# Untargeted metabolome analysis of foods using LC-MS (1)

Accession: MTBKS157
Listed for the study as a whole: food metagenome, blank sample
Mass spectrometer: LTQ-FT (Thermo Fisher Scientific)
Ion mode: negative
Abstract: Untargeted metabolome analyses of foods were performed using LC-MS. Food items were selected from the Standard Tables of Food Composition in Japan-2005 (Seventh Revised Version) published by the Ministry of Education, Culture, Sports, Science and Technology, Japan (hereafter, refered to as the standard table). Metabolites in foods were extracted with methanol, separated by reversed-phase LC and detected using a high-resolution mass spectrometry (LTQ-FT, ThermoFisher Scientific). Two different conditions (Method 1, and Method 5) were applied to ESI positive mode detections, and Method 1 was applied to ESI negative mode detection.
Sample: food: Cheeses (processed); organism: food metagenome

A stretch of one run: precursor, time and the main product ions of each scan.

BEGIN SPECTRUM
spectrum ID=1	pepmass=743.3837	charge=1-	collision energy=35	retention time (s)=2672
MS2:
<483.372, 8>
<725.548, 100>
END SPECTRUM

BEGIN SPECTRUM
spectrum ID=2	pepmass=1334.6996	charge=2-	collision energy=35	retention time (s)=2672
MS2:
<1212.997, 17>
<1245.900, 19>
<1274.605, 27>
<1290.798, 57>
<1291.880, 17>
<1316.517, 100>
<1317.708, 94>
<1909.006, 57>
<1954.815, 59>
<1959.962, 20>
END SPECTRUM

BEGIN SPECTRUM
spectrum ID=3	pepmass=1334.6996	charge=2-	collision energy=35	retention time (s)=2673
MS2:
<1060.584, 29>
<1155.543, 34>
<1213.207, 20>
<1251.492, 18>
<1262.740, 32>
<1289.709, 100>
<1290.822, 45>
<1301.168, 26>
<1301.887, 19>
<1316.395, 51>
END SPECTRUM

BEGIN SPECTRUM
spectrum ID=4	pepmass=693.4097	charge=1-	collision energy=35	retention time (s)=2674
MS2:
<242.247, 9>
<285.120, 7>
<467.327, 5>
<651.518, 27>
<652.500, 8>
<676.509, 100>
<677.452, 45>
END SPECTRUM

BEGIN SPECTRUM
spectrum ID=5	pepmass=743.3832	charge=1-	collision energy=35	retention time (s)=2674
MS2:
<483.352, 8>
<725.445, 100>
END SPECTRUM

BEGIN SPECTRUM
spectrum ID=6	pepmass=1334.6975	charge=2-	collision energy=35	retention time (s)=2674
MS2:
<1147.962, 13>
<1237.586, 18>
<1255.714, 22>
<1263.745, 15>
<1291.060, 39>
<1291.854, 35>
<1316.644, 52>
<1317.767, 42>
<1318.979, 14>
<1947.417, 100>
END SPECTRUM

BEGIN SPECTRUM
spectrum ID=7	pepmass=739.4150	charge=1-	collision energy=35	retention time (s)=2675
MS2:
<468.321, 44>
<565.347, 22>
<607.627, 24>
<624.320, 100>
<651.098, 23>
<681.382, 21>
<695.515, 51>
<721.368, 62>
<722.279, 18>
<730.220, 49>
END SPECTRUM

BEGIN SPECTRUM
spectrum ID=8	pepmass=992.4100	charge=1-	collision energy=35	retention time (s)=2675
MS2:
<510.560, 13>
<540.577, 27>
<564.404, 16>
<779.437, 16>
<878.733, 36>
<947.412, 34>
<962.662, 100>
<973.518, 55>
<974.661, 39>
<975.645, 36>
END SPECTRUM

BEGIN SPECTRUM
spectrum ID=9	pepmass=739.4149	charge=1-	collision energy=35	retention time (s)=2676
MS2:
<486.745, 59>
<488.070, 23>
<543.384, 21>
<565.591, 35>
<617.196, 44>
<638.513, 36>
<667.077, 30>
<675.391, 32>
<703.777, 22>
<721.602, 100>
END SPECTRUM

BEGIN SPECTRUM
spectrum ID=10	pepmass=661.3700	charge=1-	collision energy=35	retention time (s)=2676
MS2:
<580.361, 6>
<581.334, 6>
<626.410, 52>
<642.272, 24>
<643.383, 100>
END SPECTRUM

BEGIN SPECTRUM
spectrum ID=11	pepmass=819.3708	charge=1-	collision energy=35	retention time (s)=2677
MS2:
<573.473, 10>
<704.490, 29>
<726.171, 5>
<774.401, 9>
<779.091, 26>
<784.456, 100>
<788.184, 5>
<801.359, 92>
<802.388, 15>
END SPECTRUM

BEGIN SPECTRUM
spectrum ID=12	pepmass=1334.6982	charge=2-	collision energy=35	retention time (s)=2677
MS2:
<1998.551, 100>
END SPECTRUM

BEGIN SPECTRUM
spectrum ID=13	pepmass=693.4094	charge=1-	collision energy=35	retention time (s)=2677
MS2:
<242.231, 8>
<243.276, 5>
<651.770, 6>
<652.487, 23>
<653.576, 10>
<676.880, 7>
<677.490, 100>
<678.469, 44>
END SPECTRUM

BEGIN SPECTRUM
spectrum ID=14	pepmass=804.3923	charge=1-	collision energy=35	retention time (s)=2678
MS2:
<245.166, 4>
<487.366, 8>
<542.400, 8>
<560.316, 19>
<675.419, 100>
<742.393, 7>
<760.470, 9>
<786.419, 30>
END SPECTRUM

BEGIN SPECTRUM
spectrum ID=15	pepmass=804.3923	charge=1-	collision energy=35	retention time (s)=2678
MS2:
<487.419, 8>
<542.337, 8>
<560.375, 18>
<561.437, 6>
<675.417, 100>
<676.432, 38>
<742.433, 5>
<760.381, 6>
<786.422, 33>
<787.445, 11>
END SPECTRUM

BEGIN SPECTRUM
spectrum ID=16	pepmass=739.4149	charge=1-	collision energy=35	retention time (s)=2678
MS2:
<338.041, 55>
<340.087, 33>
<468.441, 73>
<609.292, 27>
<610.221, 53>
<678.029, 65>
<682.620, 38>
<690.875, 52>
<721.480, 64>
<722.736, 100>
END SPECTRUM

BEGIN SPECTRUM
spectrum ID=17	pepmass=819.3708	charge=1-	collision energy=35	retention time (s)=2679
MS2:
<573.388, 9>
<704.525, 27>
<779.150, 20>
<784.404, 100>
<801.378, 95>
<802.443, 11>
END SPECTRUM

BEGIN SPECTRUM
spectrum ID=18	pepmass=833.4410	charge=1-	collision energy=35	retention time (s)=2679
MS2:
<238.193, 10>
<369.305, 78>
<462.364, 17>
<463.405, 14>
<591.482, 6>
<658.406, 25>
<663.492, 8>
<702.435, 100>
<771.517, 10>
<815.399, 53>
END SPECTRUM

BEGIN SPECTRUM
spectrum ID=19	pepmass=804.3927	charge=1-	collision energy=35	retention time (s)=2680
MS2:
<487.359, 5>
<542.464, 8>
<560.402, 17>
<657.428, 5>
<675.425, 100>
<742.534, 5>
<760.475, 8>
<786.382, 32>
END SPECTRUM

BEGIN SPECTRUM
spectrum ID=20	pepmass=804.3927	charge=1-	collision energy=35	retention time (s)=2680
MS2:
<487.365, 8>
<542.464, 6>
<560.365, 17>
<561.478, 6>
<675.418, 100>
<676.464, 39>
<742.405, 5>
<760.458, 6>
<786.337, 32>
<787.406, 13>
END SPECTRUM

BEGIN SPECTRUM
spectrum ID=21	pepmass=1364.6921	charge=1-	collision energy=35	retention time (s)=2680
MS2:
<559.416, 5>
<1217.609, 33>
<1235.639, 100>
<1346.682, 41>
END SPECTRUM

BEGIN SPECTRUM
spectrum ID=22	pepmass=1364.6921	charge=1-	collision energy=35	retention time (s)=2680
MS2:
<559.453, 5>
<803.483, 4>
<1107.640, 5>
<1173.719, 4>
<1217.618, 33>
<1218.625, 21>
<1235.677, 100>
<1236.648, 58>
<1346.644, 43>
<1347.720, 24>
END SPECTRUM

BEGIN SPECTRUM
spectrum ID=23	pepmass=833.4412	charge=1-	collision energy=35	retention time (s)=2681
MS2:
<238.058, 15>
<369.223, 62>
<462.421, 16>
<463.357, 7>
<531.413, 6>
<658.428, 24>
<663.395, 11>
<702.394, 100>
<771.565, 9>
<815.388, 45>
END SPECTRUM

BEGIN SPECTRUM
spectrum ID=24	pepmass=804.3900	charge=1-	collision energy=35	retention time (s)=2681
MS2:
<487.401, 7>
<542.417, 11>
<560.440, 15>
<675.474, 100>
<742.442, 5>
<760.530, 5>
<786.424, 40>
END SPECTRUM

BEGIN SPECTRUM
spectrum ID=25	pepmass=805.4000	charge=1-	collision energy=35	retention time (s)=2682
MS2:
<487.347, 8>
<542.462, 7>
<560.371, 16>
<561.373, 5>
<675.391, 100>
<676.520, 41>
<742.435, 5>
<760.497, 5>
<786.372, 38>
<787.441, 15>
END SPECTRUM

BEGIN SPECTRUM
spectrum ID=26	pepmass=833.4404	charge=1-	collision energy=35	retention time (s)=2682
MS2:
<238.023, 13>
<369.252, 74>
<462.375, 14>
<463.443, 13>
<482.426, 6>
<658.477, 27>
<663.431, 11>
<702.492, 100>
<771.510, 8>
<815.527, 49>
END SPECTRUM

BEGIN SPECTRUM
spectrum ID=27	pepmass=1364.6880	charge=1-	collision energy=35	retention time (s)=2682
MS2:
<1089.546, 4>
<1217.631, 34>
<1235.698, 100>
<1346.766, 37>
END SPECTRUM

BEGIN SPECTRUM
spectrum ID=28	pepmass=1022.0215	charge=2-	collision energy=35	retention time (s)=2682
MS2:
<367.298, 23>
<517.307, 37>
<696.429, 29>
<834.530, 25>
<925.529, 99>
<958.514, 28>
<983.355, 36>
<1004.894, 55>
<1687.207, 23>
<1985.019, 100>
END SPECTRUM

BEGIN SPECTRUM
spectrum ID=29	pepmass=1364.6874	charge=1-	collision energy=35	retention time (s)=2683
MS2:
<1217.621, 34>
<1235.615, 100>
<1346.578, 43>
END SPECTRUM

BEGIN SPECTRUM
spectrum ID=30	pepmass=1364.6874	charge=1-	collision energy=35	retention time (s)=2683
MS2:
<803.546, 4>
<1217.596, 34>
<1218.747, 19>
<1235.629, 100>
<1236.664, 56>
<1346.655, 40>
<1347.622, 25>
END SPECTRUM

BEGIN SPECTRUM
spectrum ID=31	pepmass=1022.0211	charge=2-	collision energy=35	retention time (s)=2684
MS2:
<488.293, 9>
<761.312, 9>
<834.639, 28>
<906.720, 13>
<925.180, 66>
<987.264, 11>
<1000.631, 23>
<1005.524, 19>
<1915.968, 18>
<1967.604, 100>
END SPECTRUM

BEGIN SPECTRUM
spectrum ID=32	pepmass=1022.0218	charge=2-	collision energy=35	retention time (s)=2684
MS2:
<489.921, 26>
<754.814, 22>
<833.548, 72>
<834.867, 12>
<924.520, 100>
<925.609, 20>
<1004.545, 19>
<1901.173, 97>
<1935.327, 10>
<1997.865, 49>
END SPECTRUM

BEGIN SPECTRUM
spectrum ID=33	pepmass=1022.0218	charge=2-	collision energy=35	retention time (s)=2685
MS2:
<615.446, 13>
<810.250, 13>
<834.667, 20>
<891.429, 17>
<925.537, 100>
<996.065, 23>
<1005.049, 80>
<1222.729, 13>
<1902.940, 14>
<1963.209, 31>
END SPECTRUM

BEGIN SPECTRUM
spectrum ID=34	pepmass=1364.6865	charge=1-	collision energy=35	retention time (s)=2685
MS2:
<1107.595, 5>
<1217.615, 33>
<1218.643, 18>
<1235.654, 100>
<1236.663, 60>
<1346.562, 36>
<1347.667, 25>
END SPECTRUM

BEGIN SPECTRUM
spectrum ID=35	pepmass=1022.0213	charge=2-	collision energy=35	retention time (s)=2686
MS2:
<834.499, 4>
<1992.350, 100>
END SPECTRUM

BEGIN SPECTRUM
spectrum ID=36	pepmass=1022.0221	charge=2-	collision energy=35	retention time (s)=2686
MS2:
<776.558, 8>
<826.425, 16>
<833.518, 56>
<834.278, 7>
<893.637, 11>
<916.333, 12>
<924.618, 100>
<977.690, 9>
<996.653, 9>
<1993.993, 11>
END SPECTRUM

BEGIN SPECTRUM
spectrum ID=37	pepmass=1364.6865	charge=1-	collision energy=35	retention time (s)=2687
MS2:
<1218.118, 10>
<1218.719, 30>
<1219.694, 9>
<1235.738, 11>
<1236.690, 100>
<1237.759, 21>
<1347.665, 48>
<1348.658, 11>
END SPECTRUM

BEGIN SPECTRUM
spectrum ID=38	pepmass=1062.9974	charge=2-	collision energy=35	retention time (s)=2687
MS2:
<843.457, 16>
<1005.774, 13>
<1026.334, 13>
<1032.266, 49>
<1033.032, 13>
<1039.329, 37>
<1041.265, 100>
<1045.517, 27>
<1046.304, 11>
<1048.250, 22>
END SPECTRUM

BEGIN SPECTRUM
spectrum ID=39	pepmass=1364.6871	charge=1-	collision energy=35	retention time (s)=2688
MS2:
<1108.570, 4>
<1218.648, 35>
<1219.651, 8>
<1235.832, 13>
<1236.704, 100>
<1237.674, 20>
<1347.606, 47>
<1348.678, 11>
END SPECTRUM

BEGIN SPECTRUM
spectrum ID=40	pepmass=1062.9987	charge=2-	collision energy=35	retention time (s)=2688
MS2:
<843.677, 21>
<1005.804, 14>
<1017.238, 13>
<1032.341, 42>
<1039.312, 24>
<1041.284, 100>
<1045.484, 31>
<1046.298, 15>
<1048.281, 29>
<1687.646, 9>
END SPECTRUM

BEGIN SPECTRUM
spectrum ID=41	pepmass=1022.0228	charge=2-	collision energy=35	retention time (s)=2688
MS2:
<551.410, 11>
<833.535, 25>
<892.629, 15>
<924.500, 100>
<925.556, 17>
<980.597, 10>
<1004.517, 78>
<1925.969, 11>
<1976.495, 17>
<1998.697, 38>
END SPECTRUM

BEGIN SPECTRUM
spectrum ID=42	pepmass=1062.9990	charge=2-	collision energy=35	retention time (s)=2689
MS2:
<821.492, 16>
<843.495, 21>
<1017.131, 23>
<1032.267, 87>
<1038.987, 27>
<1041.073, 100>
<1044.731, 21>
<1045.591, 34>
<1048.017, 52>
<1992.105, 21>
END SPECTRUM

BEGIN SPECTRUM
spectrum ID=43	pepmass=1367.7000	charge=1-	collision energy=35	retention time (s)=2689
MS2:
<1218.846, 11>
<1219.724, 30>
<1220.696, 10>
<1235.851, 5>
<1236.872, 22>
<1237.691, 100>
<1238.763, 30>
<1348.600, 49>
<1349.709, 15>
END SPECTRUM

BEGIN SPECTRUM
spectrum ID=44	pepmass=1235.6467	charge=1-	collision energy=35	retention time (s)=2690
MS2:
<559.340, 23>
<656.415, 5>
<674.409, 11>
<918.573, 13>
<1089.655, 5>
<1173.658, 5>
<1217.595, 100>
END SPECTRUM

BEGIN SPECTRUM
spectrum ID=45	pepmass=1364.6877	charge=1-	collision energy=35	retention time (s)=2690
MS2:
<1090.397, 5>
<1108.703, 4>
<1217.860, 5>
<1218.665, 34>
<1219.605, 11>
<1235.717, 10>
<1236.683, 100>
<1237.752, 27>
<1347.580, 46>
<1348.689, 13>
END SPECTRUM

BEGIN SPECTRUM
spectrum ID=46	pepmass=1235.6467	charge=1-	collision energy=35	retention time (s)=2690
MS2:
<559.370, 28>
<560.367, 8>
<656.391, 5>
<674.452, 13>
<900.575, 5>
<918.519, 14>
<919.574, 6>
<1089.489, 7>
<1217.605, 100>
<1218.607, 60>
END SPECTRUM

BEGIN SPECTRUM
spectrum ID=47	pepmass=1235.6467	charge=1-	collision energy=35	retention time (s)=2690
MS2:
<559.373, 14>
<560.404, 15>
<674.394, 5>
<675.490, 7>
<919.524, 10>
<1090.629, 6>
<1174.586, 6>
<1218.634, 100>
<1219.595, 35>
END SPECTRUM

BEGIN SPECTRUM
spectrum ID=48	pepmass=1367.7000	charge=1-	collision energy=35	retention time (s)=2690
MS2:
<1218.840, 8>
<1219.666, 36>
<1220.700, 8>
<1236.824, 20>
<1237.673, 100>
<1238.627, 32>
<1348.629, 46>
<1349.701, 14>
END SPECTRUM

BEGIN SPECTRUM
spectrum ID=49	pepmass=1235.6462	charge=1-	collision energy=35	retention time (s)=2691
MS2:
<559.349, 24>
<674.471, 11>
<918.569, 11>
<1089.638, 5>
<1173.664, 5>
<1217.570, 100>
END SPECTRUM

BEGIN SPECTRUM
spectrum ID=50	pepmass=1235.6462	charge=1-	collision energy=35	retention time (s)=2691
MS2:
<559.373, 26>
<560.377, 8>
<674.429, 12>
<675.545, 5>
<918.528, 14>
<919.504, 6>
<1089.542, 7>
<1173.775, 4>
<1217.631, 100>
<1218.613, 52>
END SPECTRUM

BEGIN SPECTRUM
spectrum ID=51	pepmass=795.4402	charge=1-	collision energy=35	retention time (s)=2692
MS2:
<242.191, 24>
<260.177, 18>
<309.252, 18>
<440.406, 18>
<456.315, 81>
<484.432, 11>
<508.477, 100>
<552.361, 77>
<599.402, 23>
<680.494, 64>
END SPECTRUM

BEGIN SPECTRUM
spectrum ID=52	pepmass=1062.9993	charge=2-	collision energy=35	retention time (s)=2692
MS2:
<821.627, 12>
<843.624, 25>
<1017.252, 12>
<1032.030, 22>
<1032.636, 38>
<1039.312, 23>
<1041.235, 100>
<1045.103, 11>
<1045.801, 32>
<1048.209, 26>
END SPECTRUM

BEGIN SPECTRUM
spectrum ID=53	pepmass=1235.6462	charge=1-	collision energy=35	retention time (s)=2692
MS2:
<559.339, 14>
<560.396, 12>
<674.472, 6>
<675.491, 6>
<919.556, 9>
<1090.625, 5>
<1174.570, 5>
<1218.636, 100>
<1219.617, 34>
END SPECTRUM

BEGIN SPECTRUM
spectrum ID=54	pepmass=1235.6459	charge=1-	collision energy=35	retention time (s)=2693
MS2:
<559.421, 23>
<656.510, 5>
<674.482, 10>
<918.491, 12>
<1089.571, 8>
<1173.681, 6>
<1217.628, 100>
END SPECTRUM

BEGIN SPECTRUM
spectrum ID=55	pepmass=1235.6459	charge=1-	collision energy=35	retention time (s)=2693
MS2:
<559.345, 31>
<560.388, 7>
<656.457, 5>
<674.415, 13>
<918.519, 13>
<919.578, 5>
<1089.502, 7>
<1173.749, 6>
<1217.590, 100>
<1218.711, 55>
END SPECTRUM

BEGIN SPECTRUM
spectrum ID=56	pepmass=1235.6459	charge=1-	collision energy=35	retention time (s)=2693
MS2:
<559.336, 18>
<560.411, 16>
<674.458, 6>
<675.495, 7>
<918.668, 5>
<919.564, 11>
<1090.537, 6>
<1174.694, 6>
<1218.603, 100>
<1219.613, 32>
END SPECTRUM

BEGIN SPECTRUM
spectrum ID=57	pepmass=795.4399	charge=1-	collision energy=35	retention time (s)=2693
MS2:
<242.213, 15>
<260.176, 23>
<309.312, 19>
<440.398, 15>
<456.424, 74>
<508.496, 100>
<552.318, 68>
<555.428, 12>
<599.386, 21>
<680.459, 68>
END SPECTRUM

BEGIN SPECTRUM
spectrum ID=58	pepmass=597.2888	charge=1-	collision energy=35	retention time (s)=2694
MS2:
<241.106, 13>
<340.347, 5>
<354.249, 48>
<579.315, 100>
END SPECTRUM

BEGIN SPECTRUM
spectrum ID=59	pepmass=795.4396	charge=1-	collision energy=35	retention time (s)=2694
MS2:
<242.163, 21>
<260.141, 19>
<309.260, 22>
<356.102, 9>
<456.356, 70>
<484.323, 11>
<508.431, 100>
<552.248, 61>
<599.383, 11>
<680.391, 53>
END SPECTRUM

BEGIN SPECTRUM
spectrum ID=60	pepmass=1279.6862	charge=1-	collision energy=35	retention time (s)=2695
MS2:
<468.211, 13>
<695.486, 10>
<792.447, 39>
<923.505, 100>
<938.629, 11>
<1051.607, 15>
<1052.661, 24>
<1069.530, 52>
<1261.622, 62>
<1262.677, 32>
END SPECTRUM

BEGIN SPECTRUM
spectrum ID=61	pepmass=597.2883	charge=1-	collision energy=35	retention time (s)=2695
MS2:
<241.154, 11>
<340.364, 7>
<354.255, 45>
<355.337, 4>
<579.289, 100>
END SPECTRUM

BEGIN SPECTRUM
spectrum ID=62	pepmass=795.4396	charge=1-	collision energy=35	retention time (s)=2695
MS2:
<242.172, 23>
<260.100, 23>
<440.458, 21>
<456.345, 74>
<508.405, 100>
<509.377, 34>
<552.300, 70>
<599.396, 21>
<680.406, 73>
<681.372, 32>
END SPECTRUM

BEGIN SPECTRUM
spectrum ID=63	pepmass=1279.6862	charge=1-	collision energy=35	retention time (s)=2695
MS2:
<792.502, 37>
<923.525, 100>
<924.582, 31>
<1051.614, 13>
<1052.595, 31>
<1069.541, 51>
<1070.625, 15>
<1261.614, 68>
<1262.685, 61>
<1263.704, 14>
END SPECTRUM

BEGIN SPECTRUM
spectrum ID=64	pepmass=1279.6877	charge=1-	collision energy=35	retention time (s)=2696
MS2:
<468.437, 12>
<695.452, 9>
<792.535, 36>
<923.557, 100>
<1051.728, 14>
<1052.579, 22>
<1069.565, 56>
<1244.633, 11>
<1261.641, 84>
<1262.749, 31>
END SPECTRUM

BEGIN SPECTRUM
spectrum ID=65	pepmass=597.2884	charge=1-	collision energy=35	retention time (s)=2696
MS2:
<241.138, 13>
<340.354, 5>
<354.254, 49>
<355.349, 5>
<579.330, 100>
END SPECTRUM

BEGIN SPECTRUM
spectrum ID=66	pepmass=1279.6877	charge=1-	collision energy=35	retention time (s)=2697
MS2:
<792.470, 39>
<923.505, 100>
<924.543, 21>
<1051.714, 13>
<1052.585, 22>
<1069.526, 52>
<1070.658, 15>
<1261.640, 72>
<1262.618, 51>
<1263.571, 13>
END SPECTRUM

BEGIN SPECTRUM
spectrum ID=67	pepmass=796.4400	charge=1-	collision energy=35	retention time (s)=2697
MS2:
<242.163, 22>
<309.252, 21>
<456.363, 72>
<508.410, 100>
<509.498, 36>
<552.300, 59>
<553.288, 25>
<599.428, 26>
<680.372, 69>
<681.401, 23>
END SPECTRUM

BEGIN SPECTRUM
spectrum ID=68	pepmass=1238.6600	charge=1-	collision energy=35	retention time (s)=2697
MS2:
<559.390, 10>
<560.434, 11>
<561.496, 7>
<675.434, 6>
<676.477, 5>
<919.532, 6>
<920.534, 9>
<1091.622, 6>
<1219.602, 100>
<1220.635, 27>
END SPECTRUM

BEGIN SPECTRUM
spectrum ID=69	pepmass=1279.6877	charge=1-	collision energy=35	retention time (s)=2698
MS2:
<695.385, 8>
<792.507, 39>
<923.491, 100>
<938.562, 9>
<1051.545, 9>
<1052.595, 18>
<1069.567, 48>
<1104.588, 9>
<1261.635, 72>
<1262.683, 33>
END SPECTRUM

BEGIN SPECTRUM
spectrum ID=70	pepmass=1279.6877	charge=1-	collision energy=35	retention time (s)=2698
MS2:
<792.465, 44>
<923.510, 100>
<924.547, 29>
<1051.745, 15>
<1052.619, 22>
<1069.564, 57>
<1070.550, 16>
<1261.630, 70>
<1262.663, 60>
<1263.715, 16>
END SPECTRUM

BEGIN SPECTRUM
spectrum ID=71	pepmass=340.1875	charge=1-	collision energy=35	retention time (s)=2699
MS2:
<130.076, 31>
<166.062, 5>
<209.068, 100>
<296.308, 18>
END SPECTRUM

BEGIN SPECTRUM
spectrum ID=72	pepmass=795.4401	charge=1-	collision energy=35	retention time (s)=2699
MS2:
<260.193, 27>
<440.412, 20>
<456.365, 88>
<457.347, 21>
<508.398, 100>
<509.571, 33>
<552.262, 67>
<553.316, 20>
<680.376, 64>
<681.443, 24>
END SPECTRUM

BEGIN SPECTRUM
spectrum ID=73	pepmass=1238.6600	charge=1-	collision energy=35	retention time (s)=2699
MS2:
<559.415, 8>
<560.380, 13>
<561.421, 7>
<675.449, 5>
<676.462, 4>
<919.619, 6>
<920.608, 6>
<1091.563, 6>
<1219.613, 100>
<1220.656, 25>
END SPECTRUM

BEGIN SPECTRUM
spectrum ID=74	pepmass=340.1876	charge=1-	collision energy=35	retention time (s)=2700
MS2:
<129.982, 32>
<209.069, 100>
<296.306, 19>
END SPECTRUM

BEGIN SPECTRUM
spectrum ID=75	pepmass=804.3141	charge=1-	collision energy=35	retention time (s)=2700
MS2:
<675.479, 23>
<724.365, 19>
<786.294, 100>
END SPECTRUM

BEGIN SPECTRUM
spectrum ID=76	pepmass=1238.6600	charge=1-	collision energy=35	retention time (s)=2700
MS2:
<559.362, 9>
<560.399, 12>
<561.406, 7>
<675.470, 6>
<919.728, 4>
<920.605, 7>
<1091.411, 8>
<1175.549, 4>
<1219.646, 100>
<1220.574, 22>
END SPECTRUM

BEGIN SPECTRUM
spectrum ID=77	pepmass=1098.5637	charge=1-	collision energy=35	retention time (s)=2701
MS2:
<477.378, 9>
<721.476, 14>
<869.507, 14>
<870.593, 8>
<877.476, 13>
<965.539, 14>
<983.540, 100>
<984.509, 74>
<1080.434, 35>
<1081.574, 25>
END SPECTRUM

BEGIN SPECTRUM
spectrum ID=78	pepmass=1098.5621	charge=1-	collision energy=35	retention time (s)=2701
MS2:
<477.335, 5>
<607.451, 7>
<721.416, 15>
<869.478, 9>
<877.593, 14>
<965.504, 12>
<983.534, 100>
<1080.412, 38>
END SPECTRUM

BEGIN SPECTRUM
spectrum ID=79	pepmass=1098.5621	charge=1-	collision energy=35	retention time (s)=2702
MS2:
<477.415, 8>
<607.329, 9>
<721.475, 13>
<869.462, 14>
<877.539, 11>
<965.538, 11>
<983.544, 100>
<984.537, 63>
<1080.469, 39>
<1081.571, 25>
END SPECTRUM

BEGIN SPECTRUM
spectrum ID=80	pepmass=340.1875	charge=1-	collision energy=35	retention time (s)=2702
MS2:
<129.995, 31>
<209.181, 100>
<296.278, 20>
END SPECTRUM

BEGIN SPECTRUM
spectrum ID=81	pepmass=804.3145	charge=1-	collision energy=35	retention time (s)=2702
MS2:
<675.511, 21>
<724.424, 16>
<786.288, 100>
END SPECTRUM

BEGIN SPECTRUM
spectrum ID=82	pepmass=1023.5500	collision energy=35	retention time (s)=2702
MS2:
<408.320, 16>
<555.467, 8>
<779.402, 6>
<894.557, 100>
<979.722, 5>
<1005.560, 12>
END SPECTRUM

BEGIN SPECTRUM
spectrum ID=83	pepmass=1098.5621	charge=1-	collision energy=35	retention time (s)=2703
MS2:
<477.429, 5>
<607.407, 8>
<721.531, 12>
<756.513, 5>
<869.500, 12>
<877.513, 11>
<965.510, 12>
<983.507, 100>
<1080.412, 33>
END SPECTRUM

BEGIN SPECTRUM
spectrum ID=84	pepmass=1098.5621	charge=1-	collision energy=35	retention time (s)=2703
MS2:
<721.440, 13>
<869.386, 14>
<870.528, 10>
<877.552, 12>
<965.538, 12>
<966.575, 10>
<983.539, 100>
<984.622, 65>
<1080.495, 41>
<1081.469, 25>
END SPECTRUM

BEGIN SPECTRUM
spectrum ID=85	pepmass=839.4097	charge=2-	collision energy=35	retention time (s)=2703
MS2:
<631.574, 16>
<782.286, 10>
<806.892, 25>
<808.749, 31>
<813.114, 15>
<815.680, 49>
<822.061, 100>
<824.446, 28>
<825.114, 17>
<1263.694, 12>
END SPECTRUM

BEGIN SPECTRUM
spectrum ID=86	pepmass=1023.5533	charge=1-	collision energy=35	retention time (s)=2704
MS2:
<408.384, 16>
<555.461, 9>
<651.375, 5>
<779.539, 6>
<894.586, 100>
<979.634, 7>
<1005.482, 10>
END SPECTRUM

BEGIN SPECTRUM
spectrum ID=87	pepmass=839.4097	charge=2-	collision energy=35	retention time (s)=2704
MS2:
<631.603, 20>
<732.673, 16>
<774.136, 13>
<807.232, 25>
<808.488, 24>
<809.204, 22>
<815.658, 48>
<818.630, 13>
<822.125, 100>
<824.752, 46>
END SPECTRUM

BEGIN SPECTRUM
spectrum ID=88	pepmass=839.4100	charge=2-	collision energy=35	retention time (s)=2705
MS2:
<631.558, 11>
<732.606, 17>
<773.924, 9>
<806.826, 25>
<808.646, 24>
<813.130, 15>
<815.758, 53>
<822.089, 100>
<824.601, 40>
<1263.568, 10>
END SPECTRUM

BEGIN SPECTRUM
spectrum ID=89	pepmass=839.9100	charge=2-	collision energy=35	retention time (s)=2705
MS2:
<631.612, 15>
<732.702, 17>
<774.015, 15>
<806.807, 15>
<807.660, 13>
<808.770, 26>
<815.743, 44>
<822.133, 100>
<824.477, 25>
<825.177, 22>
END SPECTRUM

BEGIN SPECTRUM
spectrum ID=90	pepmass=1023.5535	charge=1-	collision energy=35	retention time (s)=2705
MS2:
<408.281, 15>
<555.491, 8>
<651.226, 5>
<779.483, 6>
<894.519, 100>
<979.569, 6>
<1005.445, 14>
END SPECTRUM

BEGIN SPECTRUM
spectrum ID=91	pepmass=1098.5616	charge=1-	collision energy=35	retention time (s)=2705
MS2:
<722.474, 10>
<870.477, 10>
<871.491, 6>
<878.571, 9>
<966.573, 9>
<967.604, 5>
<984.409, 100>
<985.522, 41>
<1081.453, 35>
<1082.496, 21>
END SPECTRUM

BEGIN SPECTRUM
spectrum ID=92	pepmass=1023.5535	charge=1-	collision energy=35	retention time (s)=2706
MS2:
<408.332, 21>
<409.401, 7>
<555.383, 11>
<779.402, 5>
<894.555, 100>
<895.541, 79>
<979.596, 6>
<980.662, 6>
<1005.498, 14>
<1006.537, 10>
END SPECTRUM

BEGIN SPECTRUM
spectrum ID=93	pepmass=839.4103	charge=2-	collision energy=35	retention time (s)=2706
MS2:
<631.632, 19>
<773.764, 9>
<798.117, 12>
<807.049, 26>
<808.760, 30>
<815.727, 50>
<818.536, 9>
<822.089, 100>
<824.708, 46>
<1263.548, 11>
END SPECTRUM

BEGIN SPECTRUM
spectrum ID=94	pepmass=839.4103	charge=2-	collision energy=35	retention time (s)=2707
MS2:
<631.620, 29>
<732.647, 22>
<806.846, 21>
<807.659, 20>
<808.774, 42>
<815.464, 38>
<816.109, 60>
<821.902, 100>
<822.610, 83>
<824.761, 73>
END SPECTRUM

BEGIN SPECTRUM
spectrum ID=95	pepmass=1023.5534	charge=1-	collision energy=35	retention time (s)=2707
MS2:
<408.354, 24>
<409.302, 8>
<555.455, 11>
<556.521, 5>
<779.406, 6>
<894.545, 100>
<895.522, 86>
<979.594, 7>
<1005.535, 13>
<1006.487, 13>
END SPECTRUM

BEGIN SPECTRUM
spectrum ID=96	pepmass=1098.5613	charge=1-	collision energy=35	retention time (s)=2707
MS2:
<721.505, 5>
<722.468, 11>
<870.482, 13>
<878.585, 11>
<966.661, 11>
<983.694, 15>
<984.538, 100>
<985.550, 32>
<1081.484, 40>
<1082.443, 14>
END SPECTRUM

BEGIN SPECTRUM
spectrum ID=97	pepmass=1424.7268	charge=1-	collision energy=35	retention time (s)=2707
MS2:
<653.424, 13>
<884.465, 35>
<981.530, 11>
<1017.522, 9>
<1038.529, 16>
<1376.661, 12>
<1394.786, 100>
<1406.069, 9>
<1406.691, 45>
<1407.565, 18>
END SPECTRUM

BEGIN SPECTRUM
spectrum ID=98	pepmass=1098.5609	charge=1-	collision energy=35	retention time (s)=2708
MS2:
<608.395, 7>
<722.420, 12>
<870.515, 18>
<878.580, 10>
<966.548, 13>
<983.825, 22>
<984.553, 100>
<985.532, 44>
<1081.557, 48>
<1082.502, 14>
END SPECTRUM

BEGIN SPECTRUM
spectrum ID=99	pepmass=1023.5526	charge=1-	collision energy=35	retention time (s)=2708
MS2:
<408.345, 20>
<555.465, 8>
<651.305, 5>
<779.439, 6>
<894.522, 100>
<895.534, 47>
<979.591, 5>
<980.618, 4>
<1005.561, 13>
<1006.502, 7>
END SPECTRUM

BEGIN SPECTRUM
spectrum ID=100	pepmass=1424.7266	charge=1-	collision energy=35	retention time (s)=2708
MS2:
<653.450, 12>
<863.554, 7>
<884.506, 31>
<981.557, 9>
<1017.640, 9>
<1038.439, 20>
<1376.651, 9>
<1394.710, 100>
<1406.589, 48>
<1407.631, 19>
END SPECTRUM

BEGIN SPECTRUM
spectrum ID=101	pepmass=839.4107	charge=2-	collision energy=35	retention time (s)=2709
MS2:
<631.728, 21>
<732.499, 21>
<807.286, 31>
<808.680, 58>
<815.756, 76>
<821.923, 90>
<822.663, 100>
<824.465, 34>
<825.190, 41>
<830.759, 25>
END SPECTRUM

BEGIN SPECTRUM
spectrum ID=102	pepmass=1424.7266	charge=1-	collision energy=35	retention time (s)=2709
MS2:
<653.393, 17>
<884.468, 48>
<885.554, 24>
<981.409, 15>
<1038.493, 25>
<1394.679, 100>
<1395.707, 96>
<1406.633, 43>
<1407.601, 61>
<1408.744, 22>
END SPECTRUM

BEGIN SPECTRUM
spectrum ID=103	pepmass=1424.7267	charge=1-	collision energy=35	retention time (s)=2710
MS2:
<653.483, 15>
<770.373, 7>
<884.578, 36>
<981.634, 6>
<1017.491, 9>
<1038.422, 20>
<1376.624, 8>
<1394.662, 100>
<1406.655, 44>
<1407.657, 19>
END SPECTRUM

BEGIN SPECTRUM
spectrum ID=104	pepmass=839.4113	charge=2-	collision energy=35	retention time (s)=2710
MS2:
<631.633, 23>
<732.701, 33>
<806.827, 33>
<807.603, 26>
<808.743, 58>
<815.717, 79>
<821.899, 100>
<822.687, 86>
<824.751, 85>
<830.802, 29>
END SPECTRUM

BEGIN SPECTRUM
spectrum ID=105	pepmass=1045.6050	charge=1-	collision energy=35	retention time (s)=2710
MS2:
<578.512, 16>
<623.429, 6>
<734.567, 4>
<751.531, 100>
<872.594, 11>
<914.551, 8>
<1003.747, 11>
<1027.525, 42>
<1028.619, 7>
END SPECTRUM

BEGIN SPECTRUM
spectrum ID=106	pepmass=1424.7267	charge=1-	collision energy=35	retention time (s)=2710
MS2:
<653.405, 20>
<884.499, 41>
<885.528, 25>
<1038.523, 18>
<1039.465, 12>
<1394.644, 74>
<1395.639, 100>
<1406.626, 42>
<1407.664, 66>
<1408.707, 17>
END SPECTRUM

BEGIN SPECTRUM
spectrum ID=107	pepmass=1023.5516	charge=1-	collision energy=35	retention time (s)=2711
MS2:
<408.323, 16>
<409.379, 14>
<556.431, 8>
<780.468, 7>
<894.779, 23>
<895.565, 100>
<896.611, 95>
<981.567, 6>
<1006.521, 14>
<1007.458, 14>
END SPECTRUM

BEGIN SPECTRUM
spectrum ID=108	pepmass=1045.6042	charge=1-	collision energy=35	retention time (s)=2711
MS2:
<578.536, 15>
<623.560, 7>
<734.586, 6>
<751.561, 100>
<872.523, 13>
<914.605, 8>
<1003.710, 13>
<1027.566, 44>
<1028.656, 7>
END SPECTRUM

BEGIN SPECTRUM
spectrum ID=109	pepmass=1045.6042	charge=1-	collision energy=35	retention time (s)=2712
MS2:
<578.468, 16>
<751.551, 100>
<752.519, 57>
<872.492, 9>
<873.616, 9>
<914.484, 9>
<1003.644, 9>
<1004.706, 11>
<1027.603, 38>
<1028.582, 41>
END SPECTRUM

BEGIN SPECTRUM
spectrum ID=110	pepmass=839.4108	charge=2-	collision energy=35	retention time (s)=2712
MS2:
<631.669, 15>
<732.727, 15>
<806.907, 15>
<807.654, 14>
<808.814, 22>
<815.810, 44>
<822.206, 100>
<823.096, 16>
<824.758, 44>
<830.678, 19>
END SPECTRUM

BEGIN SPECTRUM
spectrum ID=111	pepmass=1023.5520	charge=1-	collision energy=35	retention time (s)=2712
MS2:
<408.351, 16>
<409.312, 14>
<555.442, 6>
<556.436, 7>
<780.460, 8>
<894.777, 20>
<895.595, 100>
<896.547, 80>
<1006.446, 14>
<1007.483, 14>
END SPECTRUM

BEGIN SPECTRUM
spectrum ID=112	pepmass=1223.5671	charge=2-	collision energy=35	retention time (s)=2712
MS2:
<759.403, 14>
<1177.852, 17>
<1186.968, 23>
<1192.818, 37>
<1199.845, 74>
<1201.811, 100>
<1205.900, 34>
<1206.599, 12>
<1208.810, 61>
<1687.792, 16>
END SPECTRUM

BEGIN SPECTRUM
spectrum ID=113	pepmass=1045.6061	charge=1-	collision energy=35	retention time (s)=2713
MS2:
<578.485, 11>
<623.574, 7>
<709.620, 4>
<734.635, 5>
<751.562, 100>
<872.568, 12>
<914.549, 8>
<1003.658, 13>
<1027.578, 41>
<1028.604, 6>
END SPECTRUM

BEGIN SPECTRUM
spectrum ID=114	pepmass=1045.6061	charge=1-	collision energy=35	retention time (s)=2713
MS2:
<578.473, 14>
<751.505, 100>
<752.640, 50>
<872.496, 11>
<873.623, 6>
<914.509, 10>
<1003.604, 9>
<1004.628, 8>
<1027.555, 36>
<1028.624, 32>
END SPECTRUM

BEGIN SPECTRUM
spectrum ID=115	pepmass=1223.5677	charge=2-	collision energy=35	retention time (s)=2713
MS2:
<1177.852, 21>
<1186.853, 33>
<1192.576, 18>
<1193.214, 36>
<1199.585, 36>
<1200.216, 47>
<1201.810, 100>
<1205.821, 37>
<1208.784, 61>
<1687.751, 21>
END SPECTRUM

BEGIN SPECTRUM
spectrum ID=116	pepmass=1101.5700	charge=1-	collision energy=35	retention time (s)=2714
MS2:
<722.526, 6>
<723.507, 7>
<871.486, 10>
<879.570, 7>
<967.522, 11>
<984.757, 29>
<985.565, 100>
<986.527, 20>
<1082.430, 42>
<1083.427, 9>
END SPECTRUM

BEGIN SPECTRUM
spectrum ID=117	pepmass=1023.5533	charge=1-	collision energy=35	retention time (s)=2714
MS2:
<408.368, 16>
<409.309, 14>
<556.451, 8>
<780.491, 5>
<894.756, 20>
<895.557, 100>
<896.607, 88>
<981.663, 8>
<1006.505, 16>
<1007.536, 15>
END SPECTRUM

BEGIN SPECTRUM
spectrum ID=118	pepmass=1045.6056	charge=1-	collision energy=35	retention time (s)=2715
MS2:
<578.454, 16>
<623.534, 8>
<751.570, 100>
<752.619, 40>
<872.592, 8>
<914.597, 10>
<1003.644, 10>
<1004.716, 7>
<1027.566, 40>
<1028.599, 31>
END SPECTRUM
